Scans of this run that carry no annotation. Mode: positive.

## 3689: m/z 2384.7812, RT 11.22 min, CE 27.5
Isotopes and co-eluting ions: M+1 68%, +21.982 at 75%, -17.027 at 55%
{"mz_array": [184.074, 185.077, 198.090, 603.540, 625.518, 626.522, 627.524, 749.512, 750.516, 751.521, 808.584, 809.586, 810.593, 811.594],
 "intensity_array": [100, 6, 9, 5, 21, 21, 9, 14, 16, 6, 16, 16, 8, 5]}

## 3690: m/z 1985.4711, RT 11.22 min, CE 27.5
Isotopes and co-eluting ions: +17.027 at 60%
{"mz_array": [184.074, 198.090, 502.330, 503.337, 506.361, 603.535, 663.440, 765.480, 805.578, 806.084, 824.554, 948.536, 1108.818, 1198.869],
 "intensity_array": [69, 68, 100, 21, 85, 45, 17, 29, 45, 27, 39, 18, 24, 28]}

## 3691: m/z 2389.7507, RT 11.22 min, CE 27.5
{"mz_array": [184.074, 198.090, 502.332, 603.539, 625.521, 626.524, 749.511, 750.515, 765.491, 808.587, 809.592, 1196.498, 1747.004, 2173.637],
 "intensity_array": [100, 36, 22, 27, 74, 37, 62, 25, 22, 37, 38, 19, 17, 18]}

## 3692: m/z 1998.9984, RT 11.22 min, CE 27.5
{"mz_array": [146.982, 175.692, 184.074, 198.089, 232.763, 375.214, 388.268, 465.724, 553.116, 603.537, 625.515, 649.523, 749.515, 808.589],
 "intensity_array": [36, 14, 50, 27, 16, 23, 20, 20, 23, 31, 100, 32, 29, 70]}

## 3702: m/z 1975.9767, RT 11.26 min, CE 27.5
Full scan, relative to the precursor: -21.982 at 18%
{"mz_array": [146.982, 184.074, 198.090, 506.363, 506.925, 603.535, 604.543, 625.519, 626.523, 749.511, 750.518, 786.604, 808.583, 809.594],
 "intensity_array": [14, 100, 7, 2, 3, 8, 2, 39, 6, 23, 4, 11, 30, 4]}

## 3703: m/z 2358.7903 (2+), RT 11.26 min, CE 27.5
{"mz_array": [524.371, 625.517, 749.503, 786.603, 787.605, 788.609, 800.618, 801.619, 808.581, 969.666, 1572.199, 1573.204, 1574.187, 1602.457],
 "intensity_array": [2, 2, 1, 100, 24, 1, 6, 2, 2, 1, 25, 17, 3, 2]}

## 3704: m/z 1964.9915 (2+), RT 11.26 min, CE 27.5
{"mz_array": [308.066, 507.070, 524.373, 603.533, 786.603, 787.606, 788.608, 800.617, 910.589, 1572.201, 1573.202, 1574.193, 1598.536, 3836.181],
 "intensity_array": [2, 1, 2, 1, 100, 32, 4, 4, 2, 22, 14, 4, 1, 1]}

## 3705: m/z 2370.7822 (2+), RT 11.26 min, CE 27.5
{"mz_array": [603.538, 625.518, 626.522, 749.511, 750.516, 786.603, 787.607, 800.620, 808.585, 809.588, 810.594, 1573.205, 1594.183, 1595.179],
 "intensity_array": [8, 41, 18, 45, 21, 40, 17, 7, 100, 45, 12, 8, 10, 12]}

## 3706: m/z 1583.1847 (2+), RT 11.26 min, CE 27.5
{"mz_array": [502.331, 506.363, 603.537, 604.536, 625.519, 626.522, 749.511, 750.517, 786.604, 787.612, 808.585, 809.590, 1572.204, 1594.166],
 "intensity_array": [14, 6, 17, 4, 76, 15, 65, 13, 39, 10, 100, 25, 5, 5]}

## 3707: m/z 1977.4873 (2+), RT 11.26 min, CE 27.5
{"mz_array": [603.536, 625.519, 626.522, 749.511, 750.516, 786.603, 787.606, 800.619, 808.585, 809.589, 810.591, 1573.202, 1594.186, 1595.187],
 "intensity_array": [14, 64, 26, 55, 24, 46, 19, 7, 100, 49, 10, 7, 8, 8]}

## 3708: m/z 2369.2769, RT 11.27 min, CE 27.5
{"mz_array": [184.074, 185.077, 198.089, 599.508, 603.535, 604.542, 625.519, 626.526, 749.512, 750.520, 786.603, 787.605, 808.586, 809.592],
 "intensity_array": [100, 3, 7, 2, 8, 2, 32, 8, 25, 6, 10, 2, 35, 9]}

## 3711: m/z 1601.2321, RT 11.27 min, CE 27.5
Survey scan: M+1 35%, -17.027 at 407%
{"mz_array": [125.000, 184.074, 185.078, 186.078, 198.090, 354.522, 390.660, 502.333, 503.336, 506.365, 507.364, 540.872, 603.537, 787.609],
 "intensity_array": [4, 100, 14, 5, 5, 2, 2, 10, 3, 5, 2, 2, 3, 2]}

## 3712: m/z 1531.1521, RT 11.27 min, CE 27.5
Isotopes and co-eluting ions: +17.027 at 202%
{"mz_array": [125.001, 132.795, 175.461, 184.074, 185.077, 214.102, 220.263, 327.918, 399.412, 731.864, 787.596, 912.729],
 "intensity_array": [3, 2, 2, 100, 7, 2, 2, 2, 2, 2, 3, 2]}

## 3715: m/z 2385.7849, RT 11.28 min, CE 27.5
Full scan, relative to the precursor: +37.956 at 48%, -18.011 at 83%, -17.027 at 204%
{"mz_array": [184.074, 185.077, 198.090, 625.513, 626.520, 627.529, 749.509, 750.519, 751.523, 773.517, 786.602, 808.591, 809.591, 810.595],
 "intensity_array": [100, 8, 7, 21, 22, 9, 18, 10, 8, 6, 5, 12, 14, 6]}

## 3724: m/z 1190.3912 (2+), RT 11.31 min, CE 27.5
{"mz_array": [184.074, 185.077, 506.860, 603.534, 625.517, 626.522, 749.512, 750.518, 786.601, 808.586, 809.591, 1064.662, 1596.499, 1969.786],
 "intensity_array": [100, 5, 5, 5, 33, 7, 21, 8, 8, 23, 8, 4, 6, 4]}

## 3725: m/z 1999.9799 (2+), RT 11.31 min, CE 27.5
{"mz_array": [603.536, 625.520, 626.522, 649.516, 650.520, 749.511, 750.515, 773.507, 774.523, 808.586, 809.585, 832.585, 833.587, 1594.170],
 "intensity_array": [15, 70, 18, 24, 5, 63, 16, 12, 6, 100, 31, 20, 5, 7]}

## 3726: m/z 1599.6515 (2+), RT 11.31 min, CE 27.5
{"mz_array": [502.331, 506.364, 603.536, 625.523, 626.525, 786.603, 787.611, 810.602, 811.607, 812.620, 813.625, 1206.364, 1206.872, 1599.658],
 "intensity_array": [65, 33, 26, 28, 26, 85, 93, 29, 28, 100, 86, 41, 55, 42]}

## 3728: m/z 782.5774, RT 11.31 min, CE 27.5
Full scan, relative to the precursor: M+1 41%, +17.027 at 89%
{"mz_array": [86.097, 91.948, 91.955, 104.108, 125.000, 146.982, 184.074, 577.519, 599.497],
 "intensity_array": [5, 4, 4, 1, 1, 8, 100, 2, 3]}

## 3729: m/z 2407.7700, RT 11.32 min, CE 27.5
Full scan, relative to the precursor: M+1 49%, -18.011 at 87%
{"mz_array": [184.074, 198.089, 205.765, 477.277, 603.539, 604.546, 625.519, 626.525, 649.522, 749.513, 750.523, 808.581, 809.589, 1563.040],
 "intensity_array": [49, 24, 14, 14, 19, 16, 100, 49, 21, 50, 24, 77, 46, 18]}

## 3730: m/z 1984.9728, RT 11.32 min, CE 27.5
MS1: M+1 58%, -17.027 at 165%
{"mz_array": [184.074, 198.090, 502.333, 503.338, 506.364, 603.537, 625.522, 663.935, 805.584, 806.075, 824.557, 1108.820, 1198.392, 1198.883],
 "intensity_array": [100, 41, 53, 15, 51, 34, 15, 14, 20, 16, 15, 14, 21, 15]}

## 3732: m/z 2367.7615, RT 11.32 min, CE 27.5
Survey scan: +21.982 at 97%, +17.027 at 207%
{"mz_array": [184.074, 198.089, 304.568, 421.890, 603.539, 625.519, 626.519, 664.268, 723.499, 749.513, 750.521, 808.584, 809.585, 1165.588],
 "intensity_array": [100, 9, 5, 5, 13, 65, 15, 6, 7, 35, 13, 49, 9, 7]}

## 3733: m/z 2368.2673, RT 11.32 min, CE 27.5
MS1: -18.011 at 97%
{"mz_array": [184.074, 198.090, 599.505, 603.539, 604.538, 625.520, 626.525, 723.499, 749.510, 750.522, 786.608, 808.582, 809.588, 810.605],
 "intensity_array": [100, 15, 7, 16, 8, 68, 24, 8, 43, 13, 7, 51, 27, 8]}

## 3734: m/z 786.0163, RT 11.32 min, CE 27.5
{"mz_array": [86.097, 125.000, 184.074],
 "intensity_array": [4, 1, 100]}

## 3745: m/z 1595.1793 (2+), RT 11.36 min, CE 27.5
{"mz_array": [465.239, 603.537, 604.540, 625.519, 626.522, 627.527, 749.512, 750.515, 751.519, 800.616, 808.585, 809.589, 810.592, 1595.193],
 "intensity_array": [3, 23, 11, 97, 52, 2, 79, 44, 2, 2, 100, 68, 4, 5]}

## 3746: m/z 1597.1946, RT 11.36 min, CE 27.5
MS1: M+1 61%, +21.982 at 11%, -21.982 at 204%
{"mz_array": [146.982, 184.074, 185.078, 603.536, 604.538, 625.519, 626.523, 627.526, 749.510, 750.517, 751.519, 808.583, 809.588, 810.599],
 "intensity_array": [13, 100, 5, 4, 3, 12, 11, 6, 6, 7, 3, 5, 6, 5]}

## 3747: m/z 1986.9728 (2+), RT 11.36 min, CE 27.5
{"mz_array": [465.239, 603.536, 604.541, 625.519, 626.523, 627.531, 749.512, 750.515, 800.616, 808.585, 809.589, 810.591, 1594.181, 1595.195],
 "intensity_array": [3, 16, 4, 71, 20, 2, 62, 18, 3, 100, 31, 4, 6, 5]}

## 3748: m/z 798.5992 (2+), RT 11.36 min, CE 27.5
{"mz_array": [125.000, 184.074, 798.604],
 "intensity_array": [2, 100, 2]}

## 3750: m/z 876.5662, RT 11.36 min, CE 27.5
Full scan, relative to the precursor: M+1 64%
{"mz_array": [67.059, 86.097, 91.952, 95.086, 146.982, 184.074, 194.793, 444.232, 465.238, 515.904, 603.536, 625.518, 749.513, 808.581],
 "intensity_array": [3, 28, 12, 3, 100, 5, 3, 3, 3, 3, 28, 86, 35, 26]}

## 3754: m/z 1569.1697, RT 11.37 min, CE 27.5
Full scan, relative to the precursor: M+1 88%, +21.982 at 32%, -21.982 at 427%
{"mz_array": [146.982, 184.074, 198.090, 455.937, 600.508, 625.522, 626.522, 653.084, 674.423, 715.810, 749.511, 808.587, 809.599, 1494.016],
 "intensity_array": [24, 100, 7, 7, 11, 28, 17, 10, 9, 8, 12, 10, 18, 10]}

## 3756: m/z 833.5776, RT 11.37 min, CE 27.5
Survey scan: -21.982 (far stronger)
{"mz_array": [86.097, 91.950, 146.983, 151.029, 184.073, 206.043, 206.065, 233.967, 290.212, 539.466, 628.533, 641.793, 650.522, 774.512],
 "intensity_array": [41, 53, 72, 6, 35, 7, 6, 7, 8, 7, 12, 8, 100, 13]}

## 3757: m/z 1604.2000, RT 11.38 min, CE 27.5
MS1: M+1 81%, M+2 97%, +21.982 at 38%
{"mz_array": [146.982, 171.548, 184.074, 213.728, 265.807, 287.223, 287.266, 322.452, 326.655, 332.832, 359.572, 625.523, 626.524, 1007.594],
 "intensity_array": [8, 4, 100, 3, 4, 4, 4, 4, 4, 4, 5, 9, 6, 7]}

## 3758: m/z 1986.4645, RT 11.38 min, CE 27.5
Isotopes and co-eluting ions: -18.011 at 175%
{"mz_array": [146.982, 184.074, 198.090, 502.329, 503.336, 506.367, 603.541, 625.519, 626.525, 696.620, 749.509, 808.583, 1198.880, 1356.094],
 "intensity_array": [50, 47, 17, 20, 10, 14, 27, 100, 15, 10, 56, 57, 12, 12]}

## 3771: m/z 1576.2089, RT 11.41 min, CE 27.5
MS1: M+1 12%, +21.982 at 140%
{"mz_array": [125.000, 146.982, 184.074, 185.077, 186.078, 198.089, 506.877, 603.534, 625.519, 626.516, 749.512, 787.606, 788.614, 808.583],
 "intensity_array": [3, 18, 100, 21, 8, 2, 2, 8, 39, 2, 19, 2, 4, 19]}

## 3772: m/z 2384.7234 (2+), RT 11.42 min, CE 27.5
{"mz_array": [603.535, 625.518, 626.521, 627.523, 749.512, 750.518, 751.516, 808.585, 809.589, 810.591, 812.516, 1598.111, 1599.117, 1600.113],
 "intensity_array": [12, 73, 34, 6, 60, 31, 9, 100, 54, 18, 10, 7, 5, 6]}

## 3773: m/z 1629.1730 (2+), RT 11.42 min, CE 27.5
{"mz_array": [361.603, 395.277, 465.237, 507.051, 603.533, 604.538, 625.518, 626.523, 627.531, 749.512, 750.517, 808.585, 809.588, 810.599],
 "intensity_array": [4, 4, 4, 4, 18, 6, 77, 33, 4, 61, 25, 100, 42, 5]}

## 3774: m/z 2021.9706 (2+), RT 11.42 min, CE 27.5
{"mz_array": [603.537, 604.538, 625.518, 626.519, 749.512, 750.517, 800.624, 808.586, 809.587, 810.591, 1594.180, 1595.203, 2122.497, 3081.112],
 "intensity_array": [18, 5, 73, 19, 69, 21, 4, 100, 35, 6, 11, 6, 4, 4]}

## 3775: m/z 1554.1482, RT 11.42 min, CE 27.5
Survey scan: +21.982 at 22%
{"mz_array": [125.000, 184.074, 786.602],
 "intensity_array": [3, 100, 4]}

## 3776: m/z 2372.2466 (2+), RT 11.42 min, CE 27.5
{"mz_array": [420.738, 603.542, 604.542, 625.518, 626.526, 749.509, 750.516, 786.609, 808.583, 809.590, 810.593, 1598.111, 2179.872, 3896.046],
 "intensity_array": [8, 19, 10, 69, 25, 72, 25, 23, 100, 42, 11, 13, 11, 13]}

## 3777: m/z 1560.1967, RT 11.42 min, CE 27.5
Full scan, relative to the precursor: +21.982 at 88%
{"mz_array": [116.141, 118.343, 125.000, 127.405, 135.541, 146.982, 184.074, 185.077, 198.090, 208.413, 214.619, 335.237, 482.915, 1362.600],
 "intensity_array": [2, 2, 4, 3, 3, 3, 100, 5, 4, 3, 3, 4, 4, 5]}

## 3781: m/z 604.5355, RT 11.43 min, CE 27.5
{"mz_array": [81.070, 91.948, 91.954, 141.169, 146.147, 554.008, 604.541],
 "intensity_array": [40, 65, 100, 31, 29, 38, 36]}

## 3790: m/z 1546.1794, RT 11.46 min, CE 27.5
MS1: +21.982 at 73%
{"mz_array": [125.000, 184.074, 185.077, 198.088, 419.149, 506.452, 589.680, 598.395, 767.159, 786.602, 1051.389, 1081.596, 1182.864, 1199.995],
 "intensity_array": [2, 100, 2, 2, 2, 2, 2, 2, 2, 3, 2, 2, 2, 2]}

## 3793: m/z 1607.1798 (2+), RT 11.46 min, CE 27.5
{"mz_array": [603.538, 625.520, 626.523, 637.522, 649.520, 749.515, 750.523, 808.585, 809.584, 832.582, 833.592, 1321.962, 2280.205, 3015.367],
 "intensity_array": [26, 88, 41, 10, 32, 64, 34, 100, 50, 14, 15, 11, 11, 11]}

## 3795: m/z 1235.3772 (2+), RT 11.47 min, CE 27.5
{"mz_array": [465.243, 603.538, 604.540, 625.519, 626.523, 698.636, 749.512, 750.512, 808.585, 809.586, 1003.316, 1014.750, 1491.113, 1895.687],
 "intensity_array": [6, 23, 8, 94, 31, 4, 70, 26, 100, 42, 4, 4, 4, 5]}

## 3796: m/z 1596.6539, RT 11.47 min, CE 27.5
{"mz_array": [146.982, 184.074, 198.090, 603.537, 604.540, 625.519, 626.522, 627.526, 749.512, 750.516, 751.519, 808.585, 809.589, 810.597],
 "intensity_array": [32, 100, 4, 9, 8, 33, 32, 13, 16, 18, 8, 14, 16, 8]}

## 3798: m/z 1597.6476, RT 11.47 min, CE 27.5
{"mz_array": [146.982, 184.074, 185.078, 603.536, 604.539, 625.518, 626.522, 627.526, 749.508, 750.514, 751.518, 808.580, 809.592, 810.588],
 "intensity_array": [21, 100, 8, 6, 6, 19, 17, 11, 9, 8, 6, 7, 8, 7]}

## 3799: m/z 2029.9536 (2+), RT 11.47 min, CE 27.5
{"mz_array": [466.227, 502.764, 603.540, 625.519, 626.525, 749.514, 750.511, 808.588, 809.593, 810.584, 877.746, 1595.956, 3218.991, 3510.599],
 "intensity_array": [14, 13, 19, 63, 41, 54, 28, 100, 50, 22, 16, 17, 21, 21]}

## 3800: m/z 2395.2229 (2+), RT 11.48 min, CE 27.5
{"mz_array": [344.173, 376.446, 498.170, 507.015, 625.521, 626.526, 749.518, 808.587, 809.602, 834.607, 1448.049, 2556.431],
 "intensity_array": [16, 17, 17, 25, 55, 26, 52, 100, 32, 21, 26, 23]}

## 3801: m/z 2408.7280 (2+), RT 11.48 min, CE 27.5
{"mz_array": [361.953, 395.541, 625.522, 626.522, 749.521, 750.512, 808.587, 809.591, 821.352, 1036.831, 1070.960, 1951.662, 4118.025, 4266.145],
 "intensity_array": [19, 22, 55, 34, 47, 26, 100, 38, 22, 22, 25, 28, 25, 30]}

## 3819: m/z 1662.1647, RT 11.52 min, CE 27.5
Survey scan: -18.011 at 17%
{"mz_array": [146.983, 158.524, 175.476, 184.074, 222.524, 263.906, 300.790, 470.620, 603.537, 625.521, 749.505, 779.465, 808.591, 1366.905],
 "intensity_array": [36, 5, 4, 7, 6, 6, 6, 7, 19, 100, 56, 8, 39, 9]}

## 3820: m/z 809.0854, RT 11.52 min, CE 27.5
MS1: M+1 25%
{"mz_array": [57.070, 71.086, 81.070, 86.097, 91.954, 95.086, 109.102, 146.982, 184.074, 465.240, 603.537, 625.519, 626.520, 749.511],
 "intensity_array": [2, 3, 5, 30, 3, 3, 3, 100, 9, 3, 19, 44, 6, 10]}

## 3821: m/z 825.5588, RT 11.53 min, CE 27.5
{"mz_array": [60.081, 86.097, 91.949, 91.955, 104.107, 125.000, 162.956, 184.074, 185.077, 766.478],
 "intensity_array": [1, 8, 3, 2, 1, 2, 9, 100, 14, 1]}

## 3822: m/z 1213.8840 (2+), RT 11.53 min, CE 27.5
{"mz_array": [603.532, 625.519, 626.528, 648.575, 649.510, 650.529, 749.513, 750.517, 773.518, 808.587, 809.593, 812.847, 832.596, 841.159],
 "intensity_array": [20, 100, 29, 19, 59, 19, 62, 17, 25, 79, 35, 13, 22, 13]}

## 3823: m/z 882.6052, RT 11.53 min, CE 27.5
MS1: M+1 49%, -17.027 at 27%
{"mz_array": [91.948, 91.955, 145.817, 359.976, 451.382, 669.405, 814.521],
 "intensity_array": [100, 83, 24, 25, 25, 26, 35]}

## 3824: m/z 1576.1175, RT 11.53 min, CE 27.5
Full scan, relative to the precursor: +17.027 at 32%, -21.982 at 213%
{"mz_array": [123.352, 146.982, 146.992, 170.476, 184.074, 185.076, 273.965, 304.851, 603.543, 625.516, 749.511, 808.593],
 "intensity_array": [4, 21, 4, 4, 100, 20, 5, 6, 16, 41, 23, 23]}

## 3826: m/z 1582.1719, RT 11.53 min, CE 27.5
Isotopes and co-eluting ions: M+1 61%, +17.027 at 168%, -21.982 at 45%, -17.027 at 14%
{"mz_array": [139.202, 142.408, 146.982, 184.074, 188.925, 452.193, 523.083, 552.173, 625.522, 749.507, 808.588, 922.867, 1278.482, 1529.815],
 "intensity_array": [5, 5, 32, 100, 6, 8, 9, 9, 23, 18, 18, 9, 10, 10]}

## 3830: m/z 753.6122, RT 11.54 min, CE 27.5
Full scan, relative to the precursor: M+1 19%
{"mz_array": [71.086, 85.102, 86.097, 91.949, 121.096, 171.882, 184.074, 244.001, 249.124, 263.870, 313.814, 408.256, 469.840, 670.582],
 "intensity_array": [2, 2, 5, 7, 2, 2, 100, 2, 2, 2, 2, 2, 2, 2]}

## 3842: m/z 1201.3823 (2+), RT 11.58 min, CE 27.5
{"mz_array": [198.089, 465.241, 603.537, 604.541, 625.519, 626.524, 749.512, 750.516, 808.585, 809.587, 954.145, 1827.378, 2122.250, 2374.562],
 "intensity_array": [4, 5, 24, 7, 100, 26, 55, 17, 70, 27, 3, 3, 4, 4]}

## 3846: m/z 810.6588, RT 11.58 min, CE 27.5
{"mz_array": [86.097, 125.001, 146.982, 184.074, 627.526],
 "intensity_array": [5, 1, 5, 100, 2]}

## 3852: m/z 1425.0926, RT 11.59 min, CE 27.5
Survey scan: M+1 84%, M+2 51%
{"mz_array": [146.982, 243.054, 405.854, 625.515, 749.512, 808.582, 1284.484],
 "intensity_array": [82, 26, 27, 100, 56, 71, 32]}

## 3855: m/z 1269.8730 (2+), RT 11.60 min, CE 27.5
{"mz_array": [267.853, 454.882, 604.203, 624.303, 625.518, 626.521, 665.351, 665.782, 749.512, 750.520, 808.580, 809.590, 845.983, 2103.934],
 "intensity_array": [14, 16, 17, 17, 100, 39, 18, 19, 95, 24, 80, 44, 22, 24]}

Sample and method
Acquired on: Thermo Q Exactive Orbitrap
Study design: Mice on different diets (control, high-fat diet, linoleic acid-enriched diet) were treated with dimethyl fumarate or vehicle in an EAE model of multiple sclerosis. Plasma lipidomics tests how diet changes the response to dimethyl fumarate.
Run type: pooled QC
Sample: chromatography: Reversed phase; Thermo Acclaim C30 (150 x 2.1mm,3um); material: Blood (plasma)
Data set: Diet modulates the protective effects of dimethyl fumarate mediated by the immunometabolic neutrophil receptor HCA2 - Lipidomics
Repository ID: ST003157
